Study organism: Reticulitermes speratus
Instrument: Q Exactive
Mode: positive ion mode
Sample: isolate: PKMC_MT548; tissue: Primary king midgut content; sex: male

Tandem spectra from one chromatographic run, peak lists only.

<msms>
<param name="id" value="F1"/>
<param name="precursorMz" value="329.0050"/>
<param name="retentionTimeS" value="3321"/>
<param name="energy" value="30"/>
<peaks>
<ion Mz="98.9847" height="100"/>
<ion Mz="159.0422" height="8"/>
<ion Mz="174.9921" height="9"/>
<ion Mz="176.9896" height="3"/>
<ion Mz="184.9696" height="13"/>
<ion Mz="227.0166" height="2"/>
</peaks>
</msms>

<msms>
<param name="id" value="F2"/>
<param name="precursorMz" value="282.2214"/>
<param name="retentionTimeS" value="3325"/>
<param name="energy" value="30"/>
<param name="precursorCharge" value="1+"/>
<peaks>
<ion Mz="57.0707" height="5"/>
<ion Mz="95.0861" height="4"/>
<ion Mz="134.0970" height="7"/>
<ion Mz="135.9454" height="7"/>
<ion Mz="153.9561" height="5"/>
<ion Mz="221.0496" height="5"/>
<ion Mz="223.0632" height="8"/>
<ion Mz="225.0434" height="7"/>
<ion Mz="239.0944" height="6"/>
<ion Mz="282.2217" height="100"/>
</peaks>
</msms>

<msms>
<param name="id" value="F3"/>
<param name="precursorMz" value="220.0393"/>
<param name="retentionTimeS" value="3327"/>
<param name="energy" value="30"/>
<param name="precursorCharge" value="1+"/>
<peaks>
<ion Mz="87.0449" height="30"/>
<ion Mz="99.0446" height="44"/>
<ion Mz="103.0397" height="82"/>
<ion Mz="118.9429" height="79"/>
<ion Mz="135.9458" height="100"/>
<ion Mz="136.9537" height="92"/>
<ion Mz="160.9910" height="40"/>
<ion Mz="175.1489" height="35"/>
<ion Mz="179.0005" height="29"/>
<ion Mz="194.8757" height="33"/>
</peaks>
</msms>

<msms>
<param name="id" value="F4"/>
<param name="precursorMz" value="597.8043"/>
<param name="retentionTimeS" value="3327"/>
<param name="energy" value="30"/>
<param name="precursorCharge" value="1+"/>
<peaks>
<ion Mz="55.0298" height="80"/>
<ion Mz="61.9889" height="80"/>
<ion Mz="79.8925" height="91"/>
<ion Mz="82.8681" height="95"/>
<ion Mz="351.3769" height="97"/>
<ion Mz="433.9142" height="100"/>
</peaks>
</msms>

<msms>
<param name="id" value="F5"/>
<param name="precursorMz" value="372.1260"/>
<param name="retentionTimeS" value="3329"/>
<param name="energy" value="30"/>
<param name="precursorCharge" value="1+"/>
<peaks>
<ion Mz="91.0579" height="15"/>
<ion Mz="129.0548" height="11"/>
<ion Mz="184.9694" height="32"/>
<ion Mz="201.9218" height="7"/>
<ion Mz="208.9570" height="28"/>
<ion Mz="226.9672" height="100"/>
<ion Mz="227.0173" height="15"/>
<ion Mz="227.9692" height="14"/>
<ion Mz="244.9772" height="11"/>
<ion Mz="269.0139" height="28"/>
</peaks>
</msms>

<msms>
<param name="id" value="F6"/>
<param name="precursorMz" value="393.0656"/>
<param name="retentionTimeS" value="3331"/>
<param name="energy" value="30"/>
<peaks>
<ion Mz="57.0707" height="13"/>
<ion Mz="71.0863" height="13"/>
<ion Mz="149.0237" height="100"/>
<ion Mz="150.0270" height="53"/>
<ion Mz="151.0286" height="9"/>
<ion Mz="167.0345" height="9"/>
<ion Mz="209.0816" height="9"/>
<ion Mz="248.9144" height="16"/>
<ion Mz="266.9246" height="23"/>
<ion Mz="308.9715" height="9"/>
</peaks>
</msms>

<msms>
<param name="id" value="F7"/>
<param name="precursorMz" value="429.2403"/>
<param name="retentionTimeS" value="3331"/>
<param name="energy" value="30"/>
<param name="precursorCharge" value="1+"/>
<peaks>
<ion Mz="51.9670" height="25"/>
<ion Mz="104.0200" height="30"/>
<ion Mz="117.9269" height="30"/>
<ion Mz="142.1655" height="32"/>
<ion Mz="238.2536" height="38"/>
<ion Mz="327.0768" height="100"/>
</peaks>
</msms>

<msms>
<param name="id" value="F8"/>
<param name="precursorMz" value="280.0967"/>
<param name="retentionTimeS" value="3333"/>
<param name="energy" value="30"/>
<peaks>
<ion Mz="118.9432" height="14"/>
<ion Mz="135.9457" height="57"/>
<ion Mz="136.9538" height="14"/>
<ion Mz="149.0237" height="100"/>
<ion Mz="150.0271" height="17"/>
<ion Mz="153.9563" height="43"/>
<ion Mz="160.9899" height="22"/>
<ion Mz="177.9926" height="15"/>
<ion Mz="179.0005" height="32"/>
<ion Mz="221.0475" height="18"/>
</peaks>
</msms>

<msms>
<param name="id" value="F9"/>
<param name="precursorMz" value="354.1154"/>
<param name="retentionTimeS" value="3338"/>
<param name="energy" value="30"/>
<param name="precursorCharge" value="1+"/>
<peaks>
<ion Mz="59.0503" height="32"/>
<ion Mz="69.0403" height="29"/>
<ion Mz="83.0500" height="34"/>
<ion Mz="226.9672" height="100"/>
<ion Mz="251.0043" height="46"/>
<ion Mz="253.0192" height="42"/>
<ion Mz="269.0150" height="100"/>
<ion Mz="270.8403" height="70"/>
<ion Mz="270.8684" height="45"/>
<ion Mz="288.8798" height="40"/>
</peaks>
</msms>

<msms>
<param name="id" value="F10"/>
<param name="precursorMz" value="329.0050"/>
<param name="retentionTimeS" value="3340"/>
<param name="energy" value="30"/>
<peaks>
<ion Mz="98.9848" height="100"/>
<ion Mz="116.9951" height="2"/>
<ion Mz="159.0424" height="7"/>
<ion Mz="160.9169" height="2"/>
<ion Mz="174.9926" height="6"/>
<ion Mz="176.9897" height="4"/>
<ion Mz="184.9694" height="14"/>
<ion Mz="202.9648" height="3"/>
<ion Mz="227.0168" height="4"/>
</peaks>
</msms>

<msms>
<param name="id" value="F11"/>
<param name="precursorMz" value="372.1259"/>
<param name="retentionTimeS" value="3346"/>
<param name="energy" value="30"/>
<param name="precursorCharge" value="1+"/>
<peaks>
<ion Mz="73.0481" height="6"/>
<ion Mz="91.0579" height="8"/>
<ion Mz="101.0602" height="7"/>
<ion Mz="184.9693" height="22"/>
<ion Mz="208.9567" height="21"/>
<ion Mz="209.9561" height="6"/>
<ion Mz="226.9672" height="100"/>
<ion Mz="227.0175" height="10"/>
<ion Mz="244.9780" height="11"/>
<ion Mz="269.0132" height="30"/>
</peaks>
</msms>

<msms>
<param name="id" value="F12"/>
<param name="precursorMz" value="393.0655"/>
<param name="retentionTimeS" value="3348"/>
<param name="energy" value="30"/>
<peaks>
<ion Mz="57.0708" height="14"/>
<ion Mz="71.0864" height="18"/>
<ion Mz="149.0237" height="100"/>
<ion Mz="150.0271" height="55"/>
<ion Mz="167.0343" height="8"/>
<ion Mz="208.8832" height="11"/>
<ion Mz="209.0809" height="10"/>
<ion Mz="248.9144" height="16"/>
<ion Mz="266.9254" height="22"/>
<ion Mz="308.9718" height="11"/>
</peaks>
</msms>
